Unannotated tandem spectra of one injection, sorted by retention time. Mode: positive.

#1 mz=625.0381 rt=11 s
(393.9721,5), (455.9883,4), (475.9924,4), (477.9878,6), (540.0053,15), (541.0068,4), (558.0145,6), (622.0281,100), (623.0312,35)

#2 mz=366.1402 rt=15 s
(104.9947,9), (129.0676,11), (139.0403,9), (150.0102,13), (161.0148,9), (185.0428,22), (186.0473,15), (203.0524,100), (204.0582,10), (204.9190,14)
(253.0021,9), (263.1044,17), (347.1026,10), (364.0982,11)

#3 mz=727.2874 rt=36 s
(126.0523,14), (167.0341,22), (186.0765,12), (197.0451,23), (198.0485,12), (204.0883,24), (214.0726,12), (256.0830,13), (274.0930,100), (292.1035,25)
(300.1183,20), (399.1847,16), (417.1985,12), (506.2453,21)

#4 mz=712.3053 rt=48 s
(121.0275,22), (126.0537,15), (138.0548,17), (167.0338,39), (179.0359,19), (197.0437,26), (204.0881,23), (256.0808,22), (274.0919,100), (292.1029,30)
(476.2813,61), (679.3602,73), (680.3657,21), (681.3641,15)

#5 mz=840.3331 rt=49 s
(138.0574,26), (167.0347,35), (168.0680,33), (179.0319,39), (186.0760,21), (196.0567,26), (197.0460,31), (204.0869,48), (216.1472,22), (217.1207,35)
(274.0917,100), (292.1035,29), (366.1367,27), (732.3333,38)

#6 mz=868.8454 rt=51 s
(126.0538,11), (167.0337,19), (179.0311,11), (197.0433,14), (204.0868,14), (217.1165,19), (256.0845,11), (274.0923,100), (275.0945,16), (292.1024,26)
(555.2415,18), (573.2520,19), (603.2981,12), (789.3588,22)

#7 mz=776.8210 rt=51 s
(121.0288,17), (167.0326,24), (168.0664,26), (186.0763,29), (197.0427,17), (204.0874,38), (256.0836,26), (274.0924,100), (292.1018,21), (399.1862,15)
(417.1960,17), (498.2541,17), (516.2654,18), (605.3157,48)

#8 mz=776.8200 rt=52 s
(121.0291,21), (167.0348,38), (168.0668,17), (197.0446,23), (204.0850,25), (229.1195,16), (256.0823,17), (274.0922,100), (292.1034,26), (399.1871,26)
(498.2518,19), (516.2643,33), (605.3081,34), (606.3188,17)

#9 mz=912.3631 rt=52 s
(138.0558,13), (167.0311,15), (179.0354,15), (186.0770,16), (197.0463,20), (204.0863,20), (217.1193,15), (274.0921,100), (275.0941,13), (292.1028,46)
(603.2975,18), (660.2818,35), (876.3928,29), (877.3871,12)

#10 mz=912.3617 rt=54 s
(167.0335,12), (186.0740,11), (197.0455,10), (204.0868,15), (256.0816,10), (274.0933,100), (275.0944,9), (292.1019,25), (603.2990,11), (642.2729,12)
(660.2820,20), (661.2855,15), (876.3926,20), (877.4017,8)

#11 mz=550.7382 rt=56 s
(121.0287,24), (138.0535,27), (144.0632,38), (151.0399,27), (167.0330,27), (179.0326,16), (186.0763,23), (196.0607,17), (197.0492,32), (212.1000,21)
(215.1387,100), (274.0916,26), (292.1079,23), (426.2413,18)

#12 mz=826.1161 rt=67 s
(118.0637,3), (146.0592,6), (159.0979,5), (188.0714,50), (189.0730,11), (205.0965,16), (540.0020,3), (622.0272,100), (622.1370,4), (623.0300,17)

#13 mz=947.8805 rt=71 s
(121.0317,14), (126.0539,28), (138.0590,15), (167.0345,18), (168.0696,15), (197.0506,27), (204.0854,17), (217.1193,19), (274.0913,100), (292.1030,33)
(495.1750,20), (713.3201,14), (731.3298,17), (732.3163,15)

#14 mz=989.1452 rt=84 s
(106.0654,15), (151.0854,14), (160.0411,13), (174.0583,14), (175.0852,20), (191.0868,12), (209.0932,10), (279.1161,14), (307.1103,56), (308.1101,7)
(324.1366,100), (325.1390,21), (368.1259,29), (369.1275,9)

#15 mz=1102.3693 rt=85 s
(106.0628,8), (174.0530,7), (191.0850,6), (209.0924,14), (279.1183,6), (307.1098,27), (324.1372,100), (325.1407,19), (326.1383,6), (366.1379,10)
(368.1270,58), (369.1261,16), (370.1276,11), (735.2272,7)

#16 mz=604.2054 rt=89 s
(106.0643,26), (147.0926,19), (151.0876,22), (160.0430,28), (174.0583,50), (175.0874,27), (189.0717,32), (191.0851,32), (261.1035,21), (262.0887,18)
(279.1143,28), (307.1100,63), (324.1374,100), (325.1387,20)

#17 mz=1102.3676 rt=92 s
(106.0632,8), (151.0877,10), (160.0436,5), (174.0578,6), (191.0864,5), (204.0887,8), (209.0897,7), (279.1166,8), (307.1111,27), (308.1100,8)
(324.1380,100), (325.1401,22), (368.1274,95), (369.1285,13)

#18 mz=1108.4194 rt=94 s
(138.0560,24), (186.0767,26), (204.0877,49), (274.0924,33), (292.1067,18), (307.1112,32), (324.1362,100), (325.1394,30), (366.1406,16), (368.1257,84)
(369.1288,28), (495.1760,22), (534.2773,54), (535.2769,25)

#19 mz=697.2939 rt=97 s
(121.0280,17), (167.0342,32), (179.0345,20), (186.0778,19), (197.0452,34), (204.0873,29), (214.0719,20), (219.1352,17), (247.1105,24), (256.0823,20)
(274.0916,100), (292.1023,27), (446.2588,16), (449.2051,13)

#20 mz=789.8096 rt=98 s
(167.0332,22), (186.0757,18), (196.0610,16), (197.0446,20), (204.0866,33), (214.0716,13), (227.1014,35), (256.0836,28), (274.0927,100), (275.0983,13)
(292.1047,20), (344.1809,59), (631.2897,30), (632.2924,13)

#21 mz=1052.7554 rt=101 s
(121.0283,9), (138.0551,9), (167.0337,13), (186.0765,23), (197.0459,13), (204.0867,65), (256.0814,10), (274.0921,100), (275.0987,13), (292.1031,44)
(293.1060,9), (324.1354,13), (366.1403,13), (495.1808,12)

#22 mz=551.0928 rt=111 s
(106.0647,100), (160.0432,61), (174.0558,20), (191.0820,65), (201.0663,27), (249.0693,33), (259.0715,33), (267.0803,28), (277.0642,27), (278.0487,23)
(295.0747,30), (312.1012,94), (333.0901,83), (334.0930,19)

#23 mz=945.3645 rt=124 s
(114.0368,5), (160.0432,100), (161.0462,8), (162.0398,4), (191.0820,19), (337.2524,6), (350.1162,49), (351.1194,11), (352.1152,4), (462.2650,41)
(463.2699,10), (480.2768,16), (481.2793,6), (498.2857,9)

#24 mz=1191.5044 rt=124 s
(337.2527,10), (462.2670,100), (463.2692,22), (464.2687,7), (480.2769,60), (481.2801,16), (498.2868,57), (499.2905,15), (516.2974,16), (1013.5766,12)
(1014.5812,6), (1031.5868,10), (1032.5936,5), (1111.5441,8)

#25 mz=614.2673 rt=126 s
(126.0215,17), (208.0645,10), (209.1323,6), (213.1636,7), (227.1421,14), (319.2425,16), (337.2523,45), (338.2564,12), (462.2653,100), (463.2693,34)
(464.2677,11), (480.2762,21), (481.2786,8), (498.2873,7)

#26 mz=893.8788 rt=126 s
(126.0223,10), (234.1479,8), (319.2410,10), (337.2520,34), (338.2532,15), (462.2667,100), (463.2664,40), (464.2648,8), (476.2472,10), (480.2744,76)
(481.2809,17), (482.2749,9), (498.2821,30), (499.2927,13)

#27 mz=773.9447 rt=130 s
(126.0221,70), (161.1332,13), (208.0638,8), (319.2418,12), (337.2519,34), (338.2556,11), (355.2628,25), (462.2662,59), (463.2699,17), (478.2612,8)
(480.2767,100), (481.2798,35), (482.2751,9), (498.2865,11)

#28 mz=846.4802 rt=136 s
(126.0214,5), (208.0654,5), (227.1443,4), (267.1755,10), (319.2403,11), (331.1893,5), (337.2517,29), (338.2565,8), (462.2661,100), (463.2697,26)
(464.2711,9), (480.2762,29), (481.2797,6), (498.2872,13)

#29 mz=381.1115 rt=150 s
(105.0329,100), (105.0709,18), (106.0372,17), (111.0814,14), (114.0358,65), (145.0714,14), (145.0984,17), (160.0431,75), (161.0472,25), (177.1251,13)
(206.0262,27), (257.1938,16), (301.0813,14), (303.0829,18)

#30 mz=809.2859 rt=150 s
(135.0767,9), (160.0465,14), (205.0937,11), (214.0851,10), (255.0771,11), (299.1392,100), (300.1412,27), (301.1148,9), (317.1101,15), (409.1355,10)
(411.1487,10), (418.2568,9), (603.1703,16), (809.2822,65)

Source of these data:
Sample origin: Mus musculus
Instrument: impact
Run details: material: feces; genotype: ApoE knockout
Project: ApoE-Knockout Mice Hypoxia Antibiotics
Keywords: Fecal, Mouse, Hypoxia
